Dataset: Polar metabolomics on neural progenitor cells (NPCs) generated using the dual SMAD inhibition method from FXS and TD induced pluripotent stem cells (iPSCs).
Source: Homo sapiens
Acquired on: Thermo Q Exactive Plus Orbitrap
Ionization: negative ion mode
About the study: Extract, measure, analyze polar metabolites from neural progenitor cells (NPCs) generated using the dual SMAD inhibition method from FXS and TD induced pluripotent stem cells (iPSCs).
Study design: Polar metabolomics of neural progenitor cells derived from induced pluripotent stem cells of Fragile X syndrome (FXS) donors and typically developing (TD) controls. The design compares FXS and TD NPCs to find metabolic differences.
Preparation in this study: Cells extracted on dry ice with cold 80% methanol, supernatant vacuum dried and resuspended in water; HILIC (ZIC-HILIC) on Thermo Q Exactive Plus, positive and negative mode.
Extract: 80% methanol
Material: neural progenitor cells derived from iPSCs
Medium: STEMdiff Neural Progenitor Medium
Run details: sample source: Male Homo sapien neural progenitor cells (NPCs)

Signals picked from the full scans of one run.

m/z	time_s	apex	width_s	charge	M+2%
132.056	554	6.5e6	14	1	2
145.051	554	6.2e6	11	1	4
209.030	554	4.6e6	20	1	-
122.035	554	3.7e6	11	1	7
148.051	554	3.5e6	13	1	-
131.035	554	3.3e6	11	1	21
136.050	554	3.2e6	11	1	-
92.024	554	3.0e6	14	1	-
134.035	554	3.0e6	13	1	-
82.028	554	2.9e6	44	-	-
163.062	554	2.9e6	13	-	-
121.051	554	2.7e6	13	-	-
120.055	554	2.6e6	11	-	-
118.040	554	2.3e6	13	1	-
157.051	554	2.3e6	13	-	-
133.051	554	2.3e6	11	1	25
130.040	554	2.2e6	13	1	9
105.045	554	2.1e6	31	1	76
171.067	554	2.1e6	13	1	-
175.062	554	2.0e6	11	1	-
107.024	554	2.0e6	13	-	-
124.050	554	2.0e6	11	-	-
159.067	554	2.0e6	13	1	-
108.019	554	1.9e6	9	-	-
150.066	554	1.9e6	34	1	-
186.078	554	1.8e6	13	1	-
110.035	554	1.7e6	13	-	-
162.066	554	1.6e6	13	-	-
82.040	554	1.5e6	30	-	-
93.008	554	1.5e6	9	-	-
189.077	554	1.4e6	11	-	-
90.008	554	1.4e6	10	-	-
149.046	554	1.3e6	11	-	-
191.019	555	1.4e7	20	1	1
129.018	555	9.0e6	21	1	-
87.007	555	7.1e6	11	1	4
145.013	555	6.7e6	6	-	-
111.007	555	1.9e6	17	1	-
99.007	555	1.3e6	24	-	-
140.011	556	1.4e7	4	-	-
145.013	559	1.0e7	6	1	-
101.023	559	5.5e6	11	1	-
281.031	560	4.2e6	6	1	2
391.033	560	1.9e6	7	1	3
96.968	561	1.5e7	4	-	-
409.043	561	1.9e6	16	1	-
140.011	562	4.8e7	10	1	1
237.988	565	9.8e6	9	1	2
135.029	565	4.4e6	10	-	-
91.029	565	3.1e6	9	-	-
96.968	566	3.0e8	6	-	-
390.900	567	1.3e6	17	-	-
194.946	569	1.9e8	11	1	2
176.935	569	1.3e8	11	1	1
78.958	569	1.2e8	10	1	1
292.924	569	1.8e7	11	1	3
133.013	569	9.5e6	4	-	-
158.924	569	7.8e6	10	-	-
135.029	569	4.2e6	11	1	-
254.913	569	1.7e6	10	-	-
216.928	569	1.5e6	34	-	-
174.946	569	1.3e6	16	-	-
334.880	570	2.3e6	27	-	-
96.968	571	3.2e8	10	1	1
398.886	571	1.4e6	13	-	-
134.016	572	1.9e6	4	-	-
414.846	572	1.9e7	13	1	3
89.023	574	7.5e6	4	-	-
512.823	574	7.4e6	14	1	-
115.002	574	7.0e6	6	-	-
259.022	574	1.9e6	19	1	-
78.958	575	8.7e7	7	-	-
333.059	575	1.5e6	10	1	4
128.034	576	3.9e6	112	-	-
133.013	578	1.5e8	11	1	1
115.002	578	1.5e7	7	1	-
210.007	578	1.9e6	10	-	-
314.906	578	1.9e6	28	-	-
275.022	578	3.3e6	8	1	2
78.958	579	4.1e7	6	-	-
179.055	579	3.6e6	11	1	-
238.977	579	3.4e6	9	1	3
96.968	581	1.1e8	9	-	-
221.060	581	4.6e6	11	1	4
168.990	581	3.2e6	11	-	-
78.958	585	2.6e7	10	-	-
107.035	585	6.7e6	7	-	-
91.029	585	2.6e6	10	-	-
445.053	585	4.6e6	10	-	-
96.968	589	4.9e7	11	-	-
121.028	589	2.0e6	80	1	-
135.029	591	4.1e7	7	-	-
312.978	591	1.3e6	13	1	3
107.035	592	1.0e7	9	1	-
83.024	592	5.6e6	29	1	-
136.050	592	2.4e6	14	-	-
134.035	592	2.2e6	13	-	-
81.044	592	2.0e6	200	-	-
423.023	594	1.7e7	10	-	-
422.026	594	4.1e6	10	-	-
